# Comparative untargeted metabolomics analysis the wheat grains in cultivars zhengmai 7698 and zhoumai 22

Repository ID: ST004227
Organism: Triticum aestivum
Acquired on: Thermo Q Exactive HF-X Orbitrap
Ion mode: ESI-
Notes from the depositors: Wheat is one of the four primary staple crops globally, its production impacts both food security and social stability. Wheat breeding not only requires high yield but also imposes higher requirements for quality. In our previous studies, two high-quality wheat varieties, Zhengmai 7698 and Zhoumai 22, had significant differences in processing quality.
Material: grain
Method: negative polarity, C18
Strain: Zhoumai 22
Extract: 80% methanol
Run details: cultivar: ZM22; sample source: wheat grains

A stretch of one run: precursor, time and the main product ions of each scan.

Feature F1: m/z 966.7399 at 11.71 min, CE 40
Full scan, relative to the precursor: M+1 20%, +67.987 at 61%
STRONG (> 20 %): [300.9794 / 221.6351 / 221.6554 / 301.0363 / 246.4707 / 316.0402]

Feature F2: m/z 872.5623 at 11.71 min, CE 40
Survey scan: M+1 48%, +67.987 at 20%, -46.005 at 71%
STRONG (> 20 %): [301.0059 / 711.4620 / 358.8093]
MEDIUM (5–20 %): [238.7477 / 166.9386 / 95.9917]

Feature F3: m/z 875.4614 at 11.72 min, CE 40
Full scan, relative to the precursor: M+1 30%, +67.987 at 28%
STRONG (> 20 %): [300.9808 / 711.2437]
MEDIUM (5–20 %): [641.9052 / 822.1880 / 126.9449]

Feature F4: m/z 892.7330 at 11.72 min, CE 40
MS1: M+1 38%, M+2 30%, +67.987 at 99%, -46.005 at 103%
STRONG (> 20 %): [300.9865 / 711.5533]
MEDIUM (5–20 %): [93.0536 / 778.2842 / 350.1185 / 369.7654 / 87.8679]

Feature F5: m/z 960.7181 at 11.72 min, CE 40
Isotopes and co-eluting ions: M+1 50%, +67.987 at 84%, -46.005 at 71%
STRONG (> 20 %): [300.9920 / 711.1023]
MEDIUM (5–20 %): [539.7078 / 451.5445 / 688.1349 / 70.8782]

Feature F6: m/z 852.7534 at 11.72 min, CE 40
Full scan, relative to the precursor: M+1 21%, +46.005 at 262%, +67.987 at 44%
STRONG (> 20 %): [300.9681 / 301.0197 / 526.9515 / 417.7109 / 201.8401]

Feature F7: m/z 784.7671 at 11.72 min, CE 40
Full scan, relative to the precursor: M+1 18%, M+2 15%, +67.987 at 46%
STRONG (> 20 %): [301.0092 / 300.9675 / 142.9638 / 522.5434 / 440.6686 / 586.2982]

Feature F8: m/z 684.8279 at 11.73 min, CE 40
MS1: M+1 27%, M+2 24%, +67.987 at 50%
STRONG (> 20 %): [300.9883]
MEDIUM (5–20 %): [327.3400 / 388.7597 / 107.8983]

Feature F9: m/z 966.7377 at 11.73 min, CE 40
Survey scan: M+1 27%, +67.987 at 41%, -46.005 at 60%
STRONG (> 20 %): [300.9996 / 711.5625]
MEDIUM (5–20 %): [112.1442 / 85.9091 / 115.9086]

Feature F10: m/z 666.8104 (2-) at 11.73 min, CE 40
STRONG (> 20 %): [215.6517 / 300.9965 / 323.3333]
MEDIUM (5–20 %): [422.4021 / 410.4013 / 446.1223 / 367.3606 / 436.4157 / 152.6298]

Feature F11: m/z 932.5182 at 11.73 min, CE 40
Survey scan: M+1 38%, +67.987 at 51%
STRONG (> 20 %): [300.9923 / 301.0464 / 474.0164 / 174.9568 / 565.9202 / 300.9293 / 115.1492 / 146.9102]
MEDIUM (5–20 %): [710.3068]

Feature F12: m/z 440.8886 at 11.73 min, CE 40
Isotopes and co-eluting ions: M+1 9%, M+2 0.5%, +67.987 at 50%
STRONG (> 20 %): [174.9553 / 304.9140 / 146.9602]
MEDIUM (5–20 %): [118.9649]
WEAK (≤ 5 %): [300.9841]

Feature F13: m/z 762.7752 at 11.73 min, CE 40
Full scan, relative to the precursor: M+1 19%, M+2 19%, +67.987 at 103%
STRONG (> 20 %): [214.9005 / 214.9266 / 300.9913 / 174.9576 / 146.9617]
MEDIUM (5–20 %): [434.8789 / 703.1906 / 103.8554 / 289.1846 / 108.8911 / 256.1887]

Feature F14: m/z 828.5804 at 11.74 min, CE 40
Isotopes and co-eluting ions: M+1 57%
STRONG (> 20 %): [300.9813 / 281.2524 / 711.1515 / 279.2345]
MEDIUM (5–20 %): [87.9402 / 95.9968]

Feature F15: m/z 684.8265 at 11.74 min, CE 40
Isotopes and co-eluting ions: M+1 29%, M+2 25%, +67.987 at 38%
STRONG (> 20 %): [300.9880]
MEDIUM (5–20 %): [62.5197 / 62.5229 / 174.9584 / 421.8134 / 68.6882 / 67.3379 / 51.6570]

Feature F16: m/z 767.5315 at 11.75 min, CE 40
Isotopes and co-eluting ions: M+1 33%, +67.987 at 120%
STRONG (> 20 %): [300.9767 / 255.2367 / 279.2357 / 709.5444 / 709.6601 / 767.5266]
MEDIUM (5–20 %): [85.9407]

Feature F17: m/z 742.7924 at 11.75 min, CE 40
STRONG (> 20 %): [279.2329 / 255.2329]
MEDIUM (5–20 %): [78.9578 / 215.7614]
WEAK (≤ 5 %): [168.0444 / 300.9980]

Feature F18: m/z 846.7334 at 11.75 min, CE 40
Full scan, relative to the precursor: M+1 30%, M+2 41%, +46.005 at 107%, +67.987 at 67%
STRONG (> 20 %): [300.9762 / 301.0255 / 649.9846 / 186.8603]

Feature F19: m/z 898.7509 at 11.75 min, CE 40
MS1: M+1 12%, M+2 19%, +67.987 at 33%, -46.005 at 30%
STRONG (> 20 %): [300.9955 / 62.4765 / 710.8036 / 642.1990]
MEDIUM (5–20 %): [72.2903]

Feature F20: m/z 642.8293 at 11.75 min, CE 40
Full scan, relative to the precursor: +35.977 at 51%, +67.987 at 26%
STRONG (> 20 %): [216.1980 / 300.9988]
MEDIUM (5–20 %): [503.9270 / 377.8743]

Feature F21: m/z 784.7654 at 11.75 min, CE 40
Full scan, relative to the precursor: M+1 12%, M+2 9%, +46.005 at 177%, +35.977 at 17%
STRONG (> 20 %): [301.0054 / 300.9625 / 710.2183]
MEDIUM (5–20 %): [710.0981 / 139.9174 / 424.8605 / 259.0969 / 119.1119]

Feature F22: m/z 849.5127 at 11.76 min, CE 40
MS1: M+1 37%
STRONG (> 20 %): [300.9835 / 301.0433 / 404.3698 / 811.0634]

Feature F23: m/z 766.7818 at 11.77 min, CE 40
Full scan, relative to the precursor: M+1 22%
STRONG (> 20 %): [213.8304 / 279.2367]
MEDIUM (5–20 %): [300.9737 / 213.8560 / 301.0136 / 727.6360 / 69.9362 / 88.0538]

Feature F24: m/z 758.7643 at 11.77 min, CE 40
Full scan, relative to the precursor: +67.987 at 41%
STRONG (> 20 %): [301.0031 / 300.9466 / 243.1912 / 73.9760 / 196.1000 / 138.8673]

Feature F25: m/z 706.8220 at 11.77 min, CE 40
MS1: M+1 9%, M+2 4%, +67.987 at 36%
STRONG (> 20 %): [174.9577 / 300.9939 / 651.9772 / 146.9608 / 617.5717 / 83.0187]

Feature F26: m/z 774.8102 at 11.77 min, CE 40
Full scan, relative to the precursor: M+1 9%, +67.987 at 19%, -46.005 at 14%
STRONG (> 20 %): [300.9730 / 301.0157 / 709.5938 / 159.1275 / 260.8979 / 599.5222 / 156.9744]
MEDIUM (5–20 %): [87.0055]

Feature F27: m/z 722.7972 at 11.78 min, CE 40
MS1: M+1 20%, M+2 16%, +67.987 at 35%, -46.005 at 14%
STRONG (> 20 %): [300.9845 / 531.8271 / 710.4134]
MEDIUM (5–20 %): [577.3290 / 658.6076 / 703.6459]

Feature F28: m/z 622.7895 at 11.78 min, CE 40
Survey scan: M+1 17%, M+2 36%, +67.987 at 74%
STRONG (> 20 %): [300.9902 / 164.9280 / 174.9573]
MEDIUM (5–20 %): [146.9614 / 540.4117 / 277.8810 / 128.1516 / 554.8150 / 399.8328 / 64.0269 / 60.0790]

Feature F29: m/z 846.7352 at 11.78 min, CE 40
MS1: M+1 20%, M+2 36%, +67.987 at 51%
STRONG (> 20 %): [301.0104 / 300.9679 / 710.0820 / 269.2998 / 643.8611 / 373.2241 / 117.1231 / 72.9042]

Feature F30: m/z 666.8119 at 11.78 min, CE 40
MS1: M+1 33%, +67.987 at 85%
STRONG (> 20 %): [301.0042 / 319.2218 / 300.9445 / 73.9993 / 84.1187]

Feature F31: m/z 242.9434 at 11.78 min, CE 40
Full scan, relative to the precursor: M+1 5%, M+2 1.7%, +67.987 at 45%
STRONG (> 20 %): [174.9554 / 146.9603]
MEDIUM (5–20 %): [118.9652]

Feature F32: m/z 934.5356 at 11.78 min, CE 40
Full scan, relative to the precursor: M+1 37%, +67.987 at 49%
STRONG (> 20 %): [300.9989 / 709.8269 / 174.9570]
MEDIUM (5–20 %): [888.4661 / 523.7318 / 500.0929 / 146.9624 / 69.9141]

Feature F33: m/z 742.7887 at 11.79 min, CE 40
STRONG (> 20 %): [279.2328 / 255.2330]
MEDIUM (5–20 %): [78.9577 / 301.0144 / 300.9709]

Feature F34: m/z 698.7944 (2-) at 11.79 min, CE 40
STRONG (> 20 %): [239.2016 / 152.9953 / 300.9880 / 279.2331 / 174.9550 / 241.2160]
MEDIUM (5–20 %): [709.7310 / 146.9601 / 304.9143 / 1034.0668 / 233.3233 / 370.8951 / 243.8991]

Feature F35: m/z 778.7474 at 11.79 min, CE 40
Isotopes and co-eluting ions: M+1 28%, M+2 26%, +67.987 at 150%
STRONG (> 20 %): [301.0028 / 221.6579 / 221.6364 / 124.4672 / 208.9286 / 300.9393 / 124.5118 / 62.5307 / 187.4153 / 72.7527 / 183.7531 / 56.1278 / 196.4183 / 59.5652]

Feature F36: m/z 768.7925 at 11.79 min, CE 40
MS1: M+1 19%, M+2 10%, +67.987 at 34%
STRONG (> 20 %): [300.9896 / 279.2329 / 281.2488 / 174.9560]
MEDIUM (5–20 %): [255.2364 / 296.9564 / 432.6623 / 506.3392 / 95.1014 / 409.2525]

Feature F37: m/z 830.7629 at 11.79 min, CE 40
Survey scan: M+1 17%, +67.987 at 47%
STRONG (> 20 %): [215.0909]
MEDIUM (5–20 %): [301.0051 / 735.1192 / 174.9568 / 272.2740 / 577.7900 / 509.0307 / 87.9740]

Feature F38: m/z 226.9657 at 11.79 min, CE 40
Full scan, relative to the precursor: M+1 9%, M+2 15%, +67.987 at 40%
STRONG (> 20 %): [158.9777 / 130.9826 / 213.9480]
MEDIUM (5–20 %): [114.9877 / 110.9746 / 102.9876 / 142.9917 / 86.9932 / 162.9995 / 206.9892]
WEAK (≤ 5 %): [178.9939 / 70.9981]

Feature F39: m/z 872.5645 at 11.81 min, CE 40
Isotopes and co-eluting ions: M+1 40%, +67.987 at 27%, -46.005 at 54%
STRONG (> 20 %): [300.9948 / 710.4527]
MEDIUM (5–20 %): [743.7944 / 609.7341 / 112.9863 / 224.9327]

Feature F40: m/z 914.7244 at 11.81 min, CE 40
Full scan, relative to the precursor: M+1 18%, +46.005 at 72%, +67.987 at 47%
STRONG (> 20 %): [301.0010 / 300.9600 / 159.0488 / 639.6913 / 207.0770]

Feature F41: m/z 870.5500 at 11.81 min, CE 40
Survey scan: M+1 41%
STRONG (> 20 %): [215.9415 / 215.9149 / 300.9786 / 110.9756]
MEDIUM (5–20 %): [513.0106 / 301.0125 / 90.9765]

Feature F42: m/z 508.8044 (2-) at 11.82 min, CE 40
STRONG (> 20 %): [174.9552 / 304.9138 / 146.9601]
MEDIUM (5–20 %): [372.9012 / 283.2641]

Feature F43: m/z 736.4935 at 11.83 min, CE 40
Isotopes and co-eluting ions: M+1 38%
STRONG (> 20 %): [279.2325 / 152.9949 / 277.2168 / 78.9578 / 736.4940]
MEDIUM (5–20 %): [220.8564 / 300.9752 / 220.8356 / 301.0312 / 283.7629 / 142.1622]

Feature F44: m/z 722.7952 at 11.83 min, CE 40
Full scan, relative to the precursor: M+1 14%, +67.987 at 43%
STRONG (> 20 %): [213.4451 / 213.4195 / 301.0068]
MEDIUM (5–20 %): [62.4583 / 300.9655 / 195.0841 / 85.2142 / 146.2665]

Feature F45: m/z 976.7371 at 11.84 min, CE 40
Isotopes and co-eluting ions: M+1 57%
STRONG (> 20 %): [279.2327 / 976.7396 / 301.0056 / 255.2352 / 78.9581]
MEDIUM (5–20 %): [710.6863 / 300.9459 / 288.0974 / 85.9375 / 377.8267 / 273.2051]

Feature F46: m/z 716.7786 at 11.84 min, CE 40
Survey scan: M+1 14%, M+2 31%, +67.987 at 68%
STRONG (> 20 %): [215.0275 / 215.0009 / 301.0103 / 300.9701]
MEDIUM (5–20 %): [434.8765 / 332.3512 / 73.9001 / 324.2636 / 223.8504 / 293.1811 / 478.0462 / 179.9274 / 101.0245]

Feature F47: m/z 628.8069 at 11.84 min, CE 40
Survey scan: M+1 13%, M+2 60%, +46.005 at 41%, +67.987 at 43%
STRONG (> 20 %): [300.9865 / 174.9568 / 164.9271 / 377.2069]
MEDIUM (5–20 %): [514.1763 / 171.0191]

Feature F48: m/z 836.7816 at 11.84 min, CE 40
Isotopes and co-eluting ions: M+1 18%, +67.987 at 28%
STRONG (> 20 %): [214.2463]
MEDIUM (5–20 %): [300.9747 / 301.0165 / 797.9642 / 78.9580 / 618.0677 / 330.1436]

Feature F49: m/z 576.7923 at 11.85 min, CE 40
STRONG (> 20 %): [304.9138 / 174.9552 / 146.9602]
MEDIUM (5–20 %): [164.9261 / 372.9012 / 294.8858 / 300.9955 / 424.8484 / 440.8188]
WEAK (≤ 5 %): [136.9325]

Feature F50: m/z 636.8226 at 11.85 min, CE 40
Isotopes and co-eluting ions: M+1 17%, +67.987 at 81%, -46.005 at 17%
STRONG (> 20 %): [301.0256 / 300.9683 / 174.9572 / 390.7374 / 226.1360 / 130.8626 / 523.1707 / 110.9756 / 190.9020 / 82.1105 / 84.0384]

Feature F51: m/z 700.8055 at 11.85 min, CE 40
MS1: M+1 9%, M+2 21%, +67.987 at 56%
STRONG (> 20 %): [174.9551 / 300.9913 / 304.9178 / 146.9612 / 434.8770 / 564.8438]
MEDIUM (5–20 %): [512.2862 / 71.8847 / 210.0293]

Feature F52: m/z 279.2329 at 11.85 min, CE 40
STRONG (> 20 %): [279.2329 / 164.9265 / 148.9575 / 120.9622]
MEDIUM (5–20 %): [136.9313 / 146.9602 / 250.9196 / 174.9552 / 214.1863 / 222.9246 / 120.9541 / 104.9588]
WEAK (≤ 5 %): [194.9319 / 118.9664 / 233.8637 / 92.9667 / 148.8644]

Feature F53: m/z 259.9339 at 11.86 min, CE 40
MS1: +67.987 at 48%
STRONG (> 20 %): [191.9459 / 61.9872]
MEDIUM (5–20 %): [163.9510 / 221.8427 / 223.8415]
WEAK (≤ 5 %): [146.9389 / 112.9710 / 147.9417 / 191.8530]

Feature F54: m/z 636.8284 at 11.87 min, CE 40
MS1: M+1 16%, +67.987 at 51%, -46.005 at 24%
STRONG (> 20 %): [214.1825]
MEDIUM (5–20 %): [300.9717 / 301.0112 / 174.9562 / 110.9755 / 505.4253]

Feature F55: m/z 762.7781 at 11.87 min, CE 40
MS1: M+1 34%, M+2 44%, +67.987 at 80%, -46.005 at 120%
STRONG (> 20 %): [300.9896 / 710.4036 / 62.4900]
MEDIUM (5–20 %): [110.2448 / 382.0009 / 65.2437 / 54.8671 / 66.5355]

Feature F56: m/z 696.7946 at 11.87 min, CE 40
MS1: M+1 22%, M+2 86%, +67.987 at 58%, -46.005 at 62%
STRONG (> 20 %): [300.9734 / 301.0157 / 571.5846 / 168.8099 / 588.0966]
MEDIUM (5–20 %): [67.0538]

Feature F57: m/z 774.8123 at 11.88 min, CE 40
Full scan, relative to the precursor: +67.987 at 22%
STRONG (> 20 %): [300.9965 / 401.8048 / 439.2610 / 56.9700 / 56.0798]

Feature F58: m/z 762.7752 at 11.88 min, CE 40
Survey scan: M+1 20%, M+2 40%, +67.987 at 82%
STRONG (> 20 %): [217.3059 / 217.3328 / 300.9731 / 62.3808 / 184.1777 / 235.5236 / 130.3121 / 152.8007 / 130.8489]
MEDIUM (5–20 %): [58.8450]

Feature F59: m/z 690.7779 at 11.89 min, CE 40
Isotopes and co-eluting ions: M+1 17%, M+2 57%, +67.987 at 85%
STRONG (> 20 %): [300.9945 / 62.4914]
MEDIUM (5–20 %): [62.4882 / 683.4313 / 75.1668 / 173.0842 / 93.3055 / 61.2213 / 71.4100 / 52.7231]

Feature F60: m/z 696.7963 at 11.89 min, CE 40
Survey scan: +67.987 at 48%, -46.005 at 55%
STRONG (> 20 %): [300.9721 / 301.0156 / 688.2325 / 305.0780 / 677.3444]
MEDIUM (5–20 %): [65.0072]

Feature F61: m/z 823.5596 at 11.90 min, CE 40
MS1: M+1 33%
STRONG (> 20 %): [301.0197 / 300.9566 / 155.8940 / 61.0248 / 552.4310 / 229.1801]

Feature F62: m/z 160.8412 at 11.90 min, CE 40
STRONG (> 20 %): [132.9809 / 160.8413 / 146.9603 / 118.9652]
MEDIUM (5–20 %): [104.9858]

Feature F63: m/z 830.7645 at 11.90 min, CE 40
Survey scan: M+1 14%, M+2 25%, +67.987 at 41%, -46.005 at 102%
STRONG (> 20 %): [301.0072 / 710.3124 / 300.9651 / 645.4652 / 562.6432 / 135.1310]

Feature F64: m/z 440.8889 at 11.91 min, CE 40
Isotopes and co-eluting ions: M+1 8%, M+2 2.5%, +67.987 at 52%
STRONG (> 20 %): [174.9554 / 304.9141 / 146.9603]
MEDIUM (5–20 %): [118.9651]

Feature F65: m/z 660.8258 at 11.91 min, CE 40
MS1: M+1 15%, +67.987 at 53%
STRONG (> 20 %): [301.0112 / 300.9680 / 596.1413]
MEDIUM (5–20 %): [171.9330 / 59.0672 / 63.9964]

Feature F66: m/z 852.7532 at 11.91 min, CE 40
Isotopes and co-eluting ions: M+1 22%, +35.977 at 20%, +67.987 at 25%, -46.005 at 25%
STRONG (> 20 %): [213.9933 / 213.9669 / 300.9819]
MEDIUM (5–20 %): [444.2960 / 262.8601]

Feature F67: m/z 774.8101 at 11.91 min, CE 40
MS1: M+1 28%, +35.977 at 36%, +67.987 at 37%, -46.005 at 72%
STRONG (> 20 %): [300.9801 / 711.0956 / 392.4832 / 273.7897]

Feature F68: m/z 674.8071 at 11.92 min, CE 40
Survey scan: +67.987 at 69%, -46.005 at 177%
STRONG (> 20 %): [300.9803 / 62.4651]
MEDIUM (5–20 %): [159.0087 / 200.9415 / 87.3708 / 56.1716 / 77.3959 / 62.3789]

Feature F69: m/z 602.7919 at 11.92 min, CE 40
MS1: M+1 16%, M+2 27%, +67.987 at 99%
STRONG (> 20 %): [300.9962 / 163.9833 / 132.1079 / 95.9193 / 142.1840]

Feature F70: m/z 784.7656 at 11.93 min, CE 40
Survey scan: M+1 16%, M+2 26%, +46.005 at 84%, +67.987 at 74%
STRONG (> 20 %): [213.9025 / 300.9869]
MEDIUM (5–20 %): [213.9272 / 223.9140 / 320.3098 / 399.1386 / 457.5378 / 132.8872]

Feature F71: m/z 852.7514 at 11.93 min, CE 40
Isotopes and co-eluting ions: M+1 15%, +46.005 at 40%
STRONG (> 20 %): [300.9918 / 643.6556 / 176.8292 / 69.9846]

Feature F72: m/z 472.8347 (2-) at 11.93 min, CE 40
STRONG (> 20 %): [213.3986 / 174.9553 / 213.3726 / 146.9600 / 301.0049 / 146.9391 / 320.8884 / 102.9485 / 190.9298]
MEDIUM (5–20 %): [304.9171 / 70.6113 / 100.5119]

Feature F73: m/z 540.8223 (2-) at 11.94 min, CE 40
STRONG (> 20 %): [213.5596 / 174.9551 / 255.2333 / 146.9600 / 480.3067 / 300.9952 / 304.9182 / 213.5260]
MEDIUM (5–20 %): [220.0636 / 220.0424 / 213.4989 / 213.5954 / 320.8891 / 378.8844 / 102.9484 / 1050.4728 / 472.8500 / 404.8597]

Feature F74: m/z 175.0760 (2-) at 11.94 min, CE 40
STRONG (> 20 %): [146.9601 / 118.9650]
